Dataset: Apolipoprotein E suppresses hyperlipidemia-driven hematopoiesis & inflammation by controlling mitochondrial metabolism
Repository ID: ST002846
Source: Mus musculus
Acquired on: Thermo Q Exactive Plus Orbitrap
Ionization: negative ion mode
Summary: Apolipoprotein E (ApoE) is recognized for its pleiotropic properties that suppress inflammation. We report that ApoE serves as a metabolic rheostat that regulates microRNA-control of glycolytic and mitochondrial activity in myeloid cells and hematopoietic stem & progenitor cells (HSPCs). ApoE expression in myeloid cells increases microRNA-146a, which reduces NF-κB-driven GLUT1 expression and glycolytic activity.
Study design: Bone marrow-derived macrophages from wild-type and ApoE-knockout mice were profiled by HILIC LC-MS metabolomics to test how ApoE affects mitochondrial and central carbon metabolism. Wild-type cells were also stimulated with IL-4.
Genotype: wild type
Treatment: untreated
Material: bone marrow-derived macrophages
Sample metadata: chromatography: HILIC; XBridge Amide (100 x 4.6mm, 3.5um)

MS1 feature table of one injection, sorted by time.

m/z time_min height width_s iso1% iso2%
285.1348 3.38 9.3e5 33 - -
164.9002 3.38 7.2e5 13 - -
323.1504 3.38 5.9e5 15 - -
301.1298 3.38 4.2e5 15 - -
273.2073 3.38 3.6e5 12 - -
149.9948 3.38 2.5e5 38 - -
311.1630 3.38 2.5e5 7 - -
206.1555 3.38 2.4e5 7 - -
135.0203 3.38 1.6e5 55 - -
269.1319 3.38 1.4e5 7 - -
367.2145 3.38 1.4e5 23 - -
166.8972 3.38 1.3e5 7 - -
221.1549 3.38 1.0e5 10 - -
130.0512 3.38 9.5e4 25 - -
232.9795 3.38 8.2e4 18 - -
291.1605 3.40 7.8e5 8 - -
223.0650 3.40 4.9e5 13 - -
178.8809 3.40 4.8e5 7 - -
178.1003 3.40 4.4e5 7 - -
341.2130 3.40 3.8e5 7 - -
339.1822 3.40 3.7e5 15 - -
237.1863 3.40 3.7e5 12 - -
153.0230 3.40 3.2e5 13 - -
327.1456 3.40 2.9e5 25 - -
327.2913 3.40 2.8e5 12 - -
313.2752 3.40 2.4e5 17 - -
297.1133 3.40 2.3e5 17 - -
463.0277 3.40 1.9e5 7 - -
343.2287 3.40 1.8e5 12 - -
169.8343 3.40 1.5e5 17 - -
167.8371 3.40 1.4e5 10 - -
357.2656 3.40 1.2e5 18 - -
345.2444 3.40 1.1e5 7 - -
347.1720 3.40 1.1e5 18 - -
221.8009 3.43 8.2e5 7 - -
214.8331 3.43 8.0e5 13 - -
212.8351 3.43 7.2e5 13 - -
225.7962 3.43 6.4e5 7 - -
297.1477 3.43 5.8e5 8 - -
246.8051 3.43 5.6e5 5 - -
244.8073 3.43 4.9e5 5 - -
155.8745 3.43 4.3e5 8 - -
249.1174 3.43 4.3e5 17 - -
235.8415 3.43 4.0e5 7 - -
237.8396 3.43 3.0e5 7 - -
378.1680 3.43 2.8e5 10 - -
157.8725 3.43 2.5e5 7 - -
319.2284 3.43 2.4e5 18 - -
367.2347 3.43 2.1e5 7 - -
267.1392 3.43 2.1e5 7 - -
156.0669 3.43 2.1e5 12 - -
227.7940 3.43 2.0e5 12 - -
323.2232 3.43 1.7e5 13 - -
113.0610 3.43 1.6e5 18 - -
441.1723 3.43 1.4e5 7 - -
90.0280 3.43 1.4e5 21 - -
331.1579 3.43 1.2e5 8 - -
405.1953 3.43 1.0e5 7 - -
328.2322 3.46 9.6e5 8 - -
433.3334 3.46 9.2e5 7 - -
360.7154 3.46 9.1e5 12 - -
259.1918 3.46 8.4e5 10 - -
221.1222 3.46 3.6e5 12 - -
365.2008 3.46 3.5e5 8 - -
216.8306 3.46 3.2e5 13 - -
341.2341 3.46 2.8e5 15 - -
305.1893 3.46 2.2e5 13 - -
317.2126 3.46 2.1e5 12 - -
251.1333 3.46 2.0e5 15 - -
319.1558 3.46 1.9e5 15 - -
249.8084 3.46 1.9e5 7 - -
167.0024 3.46 1.9e5 7 - -
181.0180 3.46 1.8e5 15 - -
367.1900 3.46 1.7e5 8 - -
99.0452 3.46 1.4e5 38 - -
330.1929 3.46 1.3e5 8 - -
293.2125 3.46 1.3e5 17 - -
375.2036 3.46 1.3e5 23 - -
203.8694 3.46 1.3e5 8 - -
383.2446 3.46 1.2e5 20 - -
362.7151 3.49 8.8e5 13 - -
304.7709 3.49 8.3e5 7 - -
371.0603 3.49 7.7e5 7 - -
249.1498 3.49 7.6e5 5 - -
295.2284 3.49 4.0e5 13 - -
329.2342 3.49 4.0e5 31 - -
247.8102 3.49 3.3e5 7 - -
251.0599 3.49 3.0e5 20 - -
223.1707 3.49 2.7e5 17 - -
209.0494 3.49 2.3e5 15 - -
355.2501 3.49 1.9e5 18 - -
158.0097 3.49 1.5e5 16 - -
205.8673 3.49 1.4e5 7 - -
167.0718 3.49 1.4e5 18 - -
347.2086 3.49 1.3e5 22 - -
271.1191 3.51 9.7e5 13 14 -
306.7691 3.51 7.4e5 8 - -
317.7326 3.51 6.3e5 8 - -
196.0111 3.51 5.9e5 8 - -
556.2701 3.51 4.0e5 7 - -
